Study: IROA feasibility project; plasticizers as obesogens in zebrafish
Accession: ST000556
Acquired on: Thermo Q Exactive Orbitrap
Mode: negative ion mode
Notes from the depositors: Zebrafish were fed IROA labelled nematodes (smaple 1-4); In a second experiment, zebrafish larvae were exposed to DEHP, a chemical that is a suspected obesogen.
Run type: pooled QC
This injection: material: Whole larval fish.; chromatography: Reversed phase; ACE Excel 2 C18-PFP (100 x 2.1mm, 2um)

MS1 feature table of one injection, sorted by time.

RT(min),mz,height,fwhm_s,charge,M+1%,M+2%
11.82,255.062,1.6e4,3,-,-,-
11.82,100.961,2.1e4,58,-,-,-
11.83,325.202,3.4e4,2,1,24,-
11.83,313.165,3.3e4,3,1,20,-
11.84,237.150,2.5e4,3,1,17,-
11.84,85.004,1.4e5,5,-,-,-
11.84,236.142,1.6e4,3,-,-,-
11.85,112.955,1.8e4,67,-,-,-
11.85,241.145,1.9e4,9,-,-,-
11.86,287.222,2.0e4,3,-,-,-
11.87,207.139,8.5e4,3,1,14,-
11.87,203.988,1.9e4,4,-,-,-
11.87,249.076,1.5e4,3,-,-,-
11.88,92.025,1.2e5,43,-,-,-
11.88,112.989,5.3e4,7,-,-,-
11.88,201.992,6.2e4,3,-,-,-
11.88,277.181,1.5e4,2,-,-,-
11.89,331.248,4.3e4,3,1,22,-
11.89,291.159,1.6e4,2,1,13,-
11.91,307.156,3.4e4,3,1,20,-
11.94,117.019,2.8e4,3,-,-,-
11.94,305.081,2.2e4,3,1,25,-
11.96,90.998,2.7e4,18,-,-,-
11.96,218.986,1.8e4,4,-,-,-
11.96,368.975,5.4e4,3,1,10,-
11.97,92.025,1.2e5,15,-,-,-
11.99,92.007,7.9e4,27,-,-,-
12.00,83.036,1.8e4,17,-,-,-
12.00,84.990,2.0e4,114,-,-,-
12.00,273.207,1.5e4,3,-,-,-
12.02,257.176,6.1e4,2,1,16,-
12.02,183.103,2.8e4,3,-,-,-
12.02,377.159,2.8e4,2,1,25,-
12.02,201.149,1.8e4,3,-,-,-
12.02,253.144,2.1e4,3,1,13,-
12.03,412.966,5.1e4,3,-,-,-
12.03,97.040,1.5e4,154,-,-,-
12.03,168.989,1.6e4,9,-,-,-
12.04,411.323,1.8e4,3,1,28,-
12.05,112.998,6.0e4,4,-,-,-
12.07,166.051,1.8e4,4,-,-,-
12.08,279.160,4.5e4,2,1,16,-
12.09,85.004,1.4e5,16,-,-,-
12.10,211.134,1.7e4,3,-,-,-
12.11,177.092,4.5e4,3,1,12,-
12.11,93.008,3.5e4,8,-,-,-
12.11,236.141,7.9e4,3,1,18,-
12.12,329.153,4.3e4,2,1,20,37
12.12,351.133,2.6e4,3,1,23,34
12.12,91.030,2.6e4,67,-,-,-
12.12,378.154,1.8e4,2,-,-,-
12.12,497.139,1.6e4,2,1,19,-
12.12,236.105,9.1e4,2,1,14,-
12.12,221.154,8.0e4,2,1,16,-
12.12,429.151,4.7e4,2,1,23,-
12.12,273.207,4.5e4,2,1,22,-
12.12,220.146,3.7e4,2,-,-,-
12.12,423.132,1.5e4,3,-,-,-
12.13,395.243,5.5e4,3,1,23,-
12.13,431.220,1.6e4,3,1,32,40
12.14,127.015,2.1e4,199,-,-,-
12.17,169.123,3.4e4,3,1,16,-
12.18,377.159,5.8e4,3,1,21,-
12.21,112.998,6.5e4,4,-,-,-
12.21,92.025,1.1e5,39,-,-,-
12.22,307.156,3.4e4,3,1,27,-
12.22,112.989,5.4e4,17,-,-,-
12.22,346.974,5.4e4,3,1,9,-
12.22,480.955,2.0e4,3,-,-,-
12.23,243.196,5.4e4,2,1,17,-
12.24,92.007,7.9e4,2,-,-,-
12.27,435.296,2.9e4,3,1,24,-
12.28,85.004,1.4e5,5,-,-,-
12.28,287.222,3.0e4,2,1,24,-
12.29,92.007,8.1e4,4,-,-,-
12.30,100.004,1.9e4,10,-,-,-
12.31,90.999,2.7e4,16,-,-,-
12.31,355.177,2.5e4,2,1,24,-
12.32,92.007,7.8e4,1,-,-,-
12.33,343.213,2.4e4,3,-,-,-
12.34,209.155,1.5e4,3,-,-,-
12.34,435.296,1.2e5,3,1,23,5
12.34,188.933,1.5e4,119,-,-,-
12.35,425.267,3.0e4,3,1,32,46
12.35,307.156,1.9e4,3,-,-,-
12.36,112.989,5.3e4,3,-,-,-
12.36,83.036,2.0e4,13,-,-,-
12.36,90.999,2.6e4,28,-,-,-
12.38,309.170,1.0e5,5,-,-,-
12.38,96.960,3.3e4,3,-,-,-
12.38,82.971,1.7e4,53,-,-,-
12.40,85.004,1.4e5,3,-,-,-
12.42,287.222,3.8e4,3,1,17,-
12.42,310.175,2.2e4,5,-,-,-
12.43,277.181,4.9e4,3,1,27,-
12.43,92.007,7.9e4,11,-,-,-
12.47,112.989,5.4e4,3,-,-,-
12.49,231.931,2.5e4,238,-,-,-
12.50,271.191,4.5e4,2,1,20,-
12.50,85.004,1.3e5,11,-,-,-
12.52,333.134,4.3e4,3,1,16,-
12.52,377.159,2.8e4,3,1,24,-
12.53,297.152,4.6e4,9,1,25,-
12.53,315.254,2.9e4,3,1,23,-
12.54,420.249,4.7e4,3,1,29,-
12.56,96.960,3.5e4,25,-,-,-
12.57,92.007,7.7e4,1,-,-,-
12.57,112.989,5.2e4,3,-,-,-
12.59,94.925,1.5e4,101,-,-,-
12.60,92.007,7.3e4,2,-,-,-
12.60,93.008,4.0e4,24,-,-,-
12.61,324.106,4.0e4,3,1,20,-
12.61,307.115,9.2e4,3,1,19,-
12.61,195.139,4.2e4,3,1,14,-
12.62,375.103,1.8e4,5,-,-,-
12.62,87.008,2.2e4,94,-,-,-
12.63,100.004,1.7e4,91,-,-,-
12.64,91.026,1.5e4,82,-,-,-
12.65,301.097,3.2e4,3,1,15,-
12.65,207.139,2.3e4,3,-,-,-
12.66,171.139,7.5e4,3,1,12,-
12.66,256.116,1.6e4,3,-,-,-
12.66,317.070,1.5e4,3,-,-,-
12.67,215.164,1.5e4,3,-,-,-
12.68,112.989,6.4e4,6,-,-,-
12.68,333.169,2.0e4,3,-,-,-
12.68,379.175,2.7e4,3,1,24,-
12.69,92.007,7.9e4,2,-,-,-
12.70,92.007,7.5e4,2,-,-,-
12.70,297.152,5.6e4,4,1,17,4
12.71,85.004,1.3e5,32,-,-,-
12.71,315.254,1.4e5,3,1,21,4
12.72,197.118,1.6e4,3,-,-,-
12.74,205.123,1.9e4,2,-,-,-
12.76,92.007,8.9e4,10,-,-,-
12.76,383.145,1.6e4,3,-,-,-
12.77,378.155,3.7e4,3,1,27,-
12.77,497.138,2.5e4,3,1,31,-
12.77,193.159,2.3e4,2,-,-,-
12.77,565.126,1.7e4,2,-,-,-
12.77,423.132,1.6e4,3,1,15,-
12.77,197.963,7.0e4,240,-,-,-
12.77,429.151,6.9e4,3,1,21,-
12.77,351.133,5.0e4,3,1,24,34
12.77,329.153,5.0e4,3,1,21,35
12.78,321.174,1.9e4,4,-,-,-
12.78,257.211,1.7e4,2,-,-,-
12.79,383.241,3.3e4,3,1,19,-
12.80,91.022,7.1e4,3,-,-,-
12.80,349.055,4.1e4,3,1,24,45
12.80,297.047,3.6e4,3,1,33,15
12.80,359.084,3.0e4,3,1,34,-
12.81,316.075,2.1e4,3,-,-,-
12.82,305.177,2.2e4,2,-,-,-
12.82,183.139,2.5e4,3,-,-,-
12.83,112.998,5.6e4,4,-,-,-
12.85,335.051,7.4e4,2,1,21,-
12.88,309.175,1.4e5,2,1,18,-
12.88,92.025,1.2e5,27,-,-,-
12.91,249.149,7.6e4,3,1,18,-
12.91,112.989,6.1e4,9,-,-,-
12.93,311.170,1.0e5,12,-,-,-
12.94,249.113,1.1e5,2,1,16,-
12.94,96.960,3.4e4,53,-,-,-
12.94,90.999,2.6e4,27,-,-,-
12.94,312.172,2.4e4,12,-,-,-
12.94,94.980,1.9e4,83,-,-,-
12.95,194.082,2.0e4,2,-,-,-
12.95,263.166,1.2e5,3,1,19,-
12.97,351.230,3.9e4,3,1,20,33
12.97,112.989,5.8e4,5,-,-,-
12.97,451.230,2.9e4,3,1,25,-
12.98,285.206,3.2e4,3,1,18,-
12.99,363.143,1.9e4,2,1,13,-
13.00,112.998,6.4e4,6,-,-,-
13.00,220.147,2.2e4,3,1,9,-
13.01,353.199,7.9e4,3,1,19,3
13.02,243.196,3.8e4,3,1,18,-
13.03,91.030,2.7e4,48,-,-,-
13.08,92.007,8.0e4,4,-,-,-
13.08,397.225,4.4e4,2,1,21,-
13.10,269.131,7.9e4,48,-,-,-
13.10,233.155,3.9e4,3,1,19,-
13.11,112.989,5.5e4,16,-,-,-
13.11,421.227,3.7e4,3,1,23,-
13.11,313.239,3.3e4,3,1,20,-
13.11,441.253,1.7e4,3,1,34,-
13.11,93.008,3.3e4,5,-,-,-
13.14,361.163,8.0e4,3,1,24,-
13.14,339.181,1.8e4,3,1,16,-
13.15,271.228,2.6e4,8,1,18,-
13.20,92.007,8.1e4,5,-,-,-
13.20,266.104,3.3e4,2,1,16,-
13.20,223.134,2.6e4,3,1,17,-
13.20,371.245,2.0e4,2,1,30,-
13.21,85.004,1.2e5,6,1,2,-
13.22,311.170,1.2e5,5,1,24,-
13.24,92.025,9.8e4,2,-,-,-
13.24,367.150,2.5e4,3,1,25,-
13.25,345.169,1.2e5,3,1,21,-
13.25,413.156,4.8e4,2,1,19,-
13.25,83.036,2.2e4,154,-,-,-
13.25,481.144,2.0e4,2,1,26,-
13.26,112.998,6.4e4,10,-,-,-
13.26,347.199,1.6e4,3,-,-,-
13.27,239.069,5.3e4,3,1,13,-
13.27,94.980,1.8e4,60,-,-,-
13.28,92.007,8.3e4,4,-,-,-
13.28,313.239,4.5e4,3,1,21,-
13.31,85.004,1.0e5,3,1,2,-
13.31,271.228,4.0e4,3,1,19,-
13.32,92.025,1.0e5,4,-,-,-
13.32,84.990,1.8e4,33,-,-,-
13.35,85.004,9.8e4,24,-,-,-
13.37,249.149,1.5e4,3,-,-,-
13.38,112.989,5.1e4,4,-,-,-
13.38,90.998,2.4e4,8,-,-,-
13.39,112.998,5.6e4,2,-,-,-
13.41,326.187,2.3e4,14,-,-,-
13.43,325.185,1.1e5,14,-,-,-
13.44,112.989,4.2e4,2,-,-,-
13.44,299.223,2.1e4,3,1,14,-
13.48,112.989,5.5e4,3,-,-,-
13.49,112.998,5.5e4,3,-,-,-
13.50,271.228,2.1e4,3,-,-,-
13.52,293.179,1.4e5,4,1,17,5
13.52,140.986,7.8e4,509,-,-,-
13.55,345.133,8.0e4,3,1,22,-
13.56,224.141,2.6e4,3,-,-,-
13.57,221.154,2.4e4,3,1,22,-
13.57,92.007,7.8e4,33,-,-,-
13.61,229.009,2.4e4,2,-,-,-
13.62,93.008,3.3e4,2,-,-,-
13.62,247.134,2.1e4,3,1,25,-
13.62,82.971,1.5e4,42,-,-,-
13.63,269.212,2.4e4,3,-,-,-
13.63,271.229,2.2e4,3,1,13,-
13.65,259.036,7.5e4,3,1,12,-
13.67,93.008,3.2e4,3,-,-,-
13.68,208.098,1.6e4,2,-,-,-
13.69,90.998,2.3e4,7,-,-,-
13.69,256.098,2.0e4,3,1,30,-
13.70,92.025,1.0e5,7,-,-,-
13.70,112.998,5.9e4,5,-,-,-
13.70,313.239,2.3e4,3,1,12,-
13.70,84.990,1.6e4,6,-,-,-
13.71,269.212,2.0e4,7,-,-,-
13.74,419.303,1.9e4,3,1,32,-
13.75,325.184,1.0e5,6,1,21,5
13.76,85.004,8.5e4,3,-,-,-
13.77,92.025,1.0e5,7,-,-,-
13.78,271.228,3.6e4,3,-,-,-
13.78,222.077,2.6e4,3,-,-,-
13.80,84.990,1.5e4,22,-,-,-
13.82,112.998,5.8e4,4,-,-,-
13.82,90.999,2.6e4,33,-,-,-
13.82,337.205,5.2e4,3,1,21,-
13.84,85.004,8.7e4,29,-,-,-
13.84,269.213,2.0e4,2,1,14,-
13.87,92.025,9.4e4,3,-,-,-
13.87,419.303,1.7e4,3,1,26,-
13.89,92.025,1.1e5,3,-,-,-
13.90,211.046,5.1e4,3,1,10,-
13.90,166.039,6.9e4,3,1,11,-
13.90,167.037,5.9e4,3,-,-,-
13.90,423.074,5.5e4,3,1,35,52
13.90,433.104,2.6e4,3,1,45,27
13.90,387.098,2.5e4,3,-,-,-
13.91,339.199,4.5e4,15,-,-,-
13.91,243.196,2.1e4,3,1,12,-
13.91,149.010,1.5e4,3,-,-,-
13.92,297.244,3.6e4,3,1,20,-
13.92,313.239,2.6e4,3,1,18,-
13.93,381.232,3.9e4,2,1,23,-
13.93,233.155,3.9e4,3,1,16,-
13.93,269.212,1.5e4,3,-,-,-
13.97,271.228,3.7e4,3,1,17,-
13.97,87.008,1.9e4,37,-,-,-
13.98,257.131,8.2e4,2,1,14,29
13.99,425.257,2.0e4,3,1,25,-
13.99,112.989,4.8e4,2,-,-,-
14.01,92.025,1.1e5,6,1,6,-
14.01,307.194,2.6e4,3,-,-,-
14.02,291.159,3.2e4,4,1,26,-
14.03,269.212,2.0e4,3,1,13,-
14.05,93.008,3.5e4,78,-,-,-
14.05,297.244,2.3e4,3,1,21,-
14.07,207.139,2.3e4,3,-,-,-
14.10,92.025,1.0e5,3,-,-,-
14.10,94.924,1.6e4,32,-,-,-
14.14,92.025,9.7e4,1,-,-,-
14.14,247.171,4.4e4,3,1,20,-
14.16,361.205,8.2e4,3,1,21,3
14.16,120.996,5.9e4,3,-,-,-
14.16,429.193,1.5e4,3,-,-,-
14.16,269.212,2.3e4,3,-,-,-
14.16,94.924,1.6e4,17,-,-,-
14.19,277.180,1.5e4,3,-,-,-
14.20,271.228,7.7e4,3,1,20,-
14.20,92.025,1.0e5,5,-,-,-
14.20,94.980,1.7e4,35,-,-,-
14.23,239.059,5.7e4,27,-,-,-
14.24,113.016,1.7e4,68,-,-,-
14.24,265.127,2.7e4,3,1,25,-
14.25,82.971,1.5e4,12,-,-,-
14.26,339.199,3.1e4,6,1,29,-
14.27,367.247,1.6e4,2,-,-,-
14.28,351.221,2.0e4,3,1,22,-
14.29,112.998,5.0e4,3,-,-,-
14.32,269.212,2.4e4,3,1,22,-
14.36,299.259,1.1e5,3,1,19,-
14.37,291.159,2.8e4,3,-,-,-
14.37,395.246,1.5e4,3,-,-,-
14.39,112.998,5.3e4,2,-,-,-
14.41,90.999,2.4e4,29,-,-,-
14.45,92.025,1.1e5,14,-,-,-
14.45,84.990,1.5e4,127,-,-,-
14.46,367.247,4.2e4,2,1,24,-
14.48,321.209,2.4e4,4,-,-,-
14.50,92.025,1.0e5,3,-,-,-
14.51,286.943,4.5e4,2,1,15,74
14.53,269.213,2.6e4,3,1,18,-
14.53,305.176,1.8e4,13,-,-,-
14.54,92.025,1.1e5,3,-,-,-
14.55,92.007,6.5e4,2,-,-,-
14.56,249.186,3.7e4,3,1,19,-
14.56,92.007,6.7e4,4,-,-,-
14.56,240.911,1.5e4,98,-,-,-
14.57,283.227,1.5e4,3,-,-,-
14.58,367.247,3.4e4,2,1,24,-
14.61,277.145,6.3e4,3,1,21,-
14.61,295.228,4.5e4,3,1,21,-
14.62,146.924,2.2e4,117,-,-,-
14.64,92.007,6.7e4,1,-,-,-
14.64,102.949,2.6e4,265,-,-,-
14.64,459.162,2.4e4,4,1,33,-
14.68,535.179,1.8e4,25,-,-,-
14.70,297.244,3.7e4,8,1,24,-
14.70,107.044,1.7e4,4,-,-,-
14.72,94.980,1.7e4,108,-,-,-
14.73,299.260,8.1e4,3,1,17,-
14.73,107.044,2.8e4,1,-,-,-
14.73,163.063,2.4e4,1,-,-,-
14.73,124.052,2.3e4,1,-,-,-
14.73,148.052,2.1e4,1,-,-,-
14.73,159.067,1.7e4,1,-,-,-
14.73,149.046,1.5e4,1,-,-,-
14.75,295.228,1.5e4,3,1,16,-
14.75,394.889,2.0e4,130,1,10,-
14.77,297.186,2.3e4,2,1,29,-
14.79,92.007,6.7e4,23,-,-,-
14.79,87.008,1.6e4,15,-,-,-
14.80,170.871,4.1e4,132,-,-,-
14.82,269.213,3.0e4,3,1,21,-
14.82,224.027,2.8e4,3,-,-,-
14.82,803.561,2.0e4,171,-,-,-
14.82,497.092,4.7e4,3,1,41,63
14.82,166.040,3.0e4,3,1,9,-
14.82,167.038,2.3e4,3,-,-,-
14.82,211.046,2.1e4,3,-,-,-
14.82,192.928,1.9e4,100,-,-,-
14.83,241.055,1.1e5,3,1,11,-
14.83,507.122,3.9e4,3,1,45,29
14.83,258.916,3.0e4,280,-,-,-
14.83,285.065,2.9e4,3,1,18,-
14.83,225.025,1.8e4,3,-,-,-
14.83,91.022,1.7e4,9,-,-,-
14.84,345.185,6.1e4,2,1,24,-
14.85,311.201,7.0e4,2,1,23,-
14.86,297.244,2.1e4,3,1,24,-
14.89,299.260,3.2e4,4,1,24,-
14.93,877.219,1.6e4,26,-,-,-
14.93,829.573,1.5e4,116,-,-,-
14.95,249.149,3.7e4,3,1,18,-
14.96,297.244,6.5e4,3,1,21,-
15.00,164.836,1.7e4,100,-,-,-
15.01,481.105,1.6e4,8,-,-,-
15.01,172.868,2.6e4,113,-,-,-
15.02,160.842,5.2e4,117,-,-,-
15.02,802.558,4.1e4,184,-,-,-
15.03,758.049,4.8e4,2,1,48,21
15.03,741.058,2.6e4,2,1,39,-
15.03,82.971,1.5e4,55,-,-,-
15.04,92.007,6.1e4,1,-,-,-
15.04,93.007,3.0e4,29,-,-,-
15.04,326.902,1.8e4,145,-,-,-
15.05,90.999,2.0e4,14,-,-,-
15.05,339.291,1.6e4,3,-,-,-
15.06,180.900,3.7e4,152,-,-,-
15.06,126.881,2.5e4,100,-,-,-
15.07,878.589,3.5e4,153,-,-,-
15.08,112.989,4.2e4,2,-,-,-
15.09,271.228,7.8e4,3,-,-,-
15.09,297.244,6.2e4,3,1,18,-
15.09,299.260,2.7e4,3,1,18,-
15.09,222.850,1.6e4,100,-,-,-
15.12,162.839,4.9e4,112,-,-,-
15.12,855.657,2.5e4,147,-,-,-
15.13,269.212,5.1e4,3,1,15,-
15.13,136.909,2.6e4,118,-,-,-
